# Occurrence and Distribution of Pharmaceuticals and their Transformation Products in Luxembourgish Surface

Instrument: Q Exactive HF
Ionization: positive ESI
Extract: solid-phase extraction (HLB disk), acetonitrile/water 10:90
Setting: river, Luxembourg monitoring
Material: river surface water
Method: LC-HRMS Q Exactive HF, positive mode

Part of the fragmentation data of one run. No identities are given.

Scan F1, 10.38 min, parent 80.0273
#m/e	Intensity (%)
53.0389	2
62.0103	8
62.0142	22
62.9901	1
63.0181	2
63.0220	5
63.9979	35
64.9974	24
65.0012	31
80.0247	100

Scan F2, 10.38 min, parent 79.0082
#m/e	Intensity (%)
61.0108	34
62.0186	9
62.9901	3
63.9979	100

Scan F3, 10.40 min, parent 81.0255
#m/e	Intensity (%)
63.0066	35
64.0145	9
64.9859	4
65.9937	100

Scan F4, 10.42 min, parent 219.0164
#m/e	Intensity (%)
130.9820	7
144.9977	30
159.0134	100
173.0290	8
219.0168	11

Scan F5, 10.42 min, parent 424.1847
#m/e	Intensity (%)
89.0599	52
125.9074	18
133.0863	58
219.1542	23
424.1875	100

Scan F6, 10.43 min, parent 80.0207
#m/e	Intensity (%)
53.0388	2
62.0103	9
62.0142	22
63.0181	2
63.0220	5
63.9979	36
64.9974	25
65.0012	30
80.0215	37
80.0247	100

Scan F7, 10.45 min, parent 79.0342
#m/e	Intensity (%)
61.0108	34
62.0187	9
62.9901	3
63.9979	100

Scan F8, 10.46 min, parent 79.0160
#m/e	Intensity (%)
61.0109	33
62.0187	8
62.9901	4
63.9979	100

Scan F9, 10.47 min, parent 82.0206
#m/e	Intensity (%)
62.0142	1
64.0100	21
65.0178	4
65.9937	33
66.9971	26
80.0577	1
82.0205	100

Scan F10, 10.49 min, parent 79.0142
#m/e	Intensity (%)
61.0108	34
62.0187	9
62.9901	4
63.9979	100

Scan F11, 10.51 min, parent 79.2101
#m/e	Intensity (%)
61.0109	34
62.0187	9
62.9901	4
63.9979	100

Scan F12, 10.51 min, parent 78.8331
#m/e	Intensity (%)
61.0108	34
62.0187	8
62.9901	4
63.9979	100
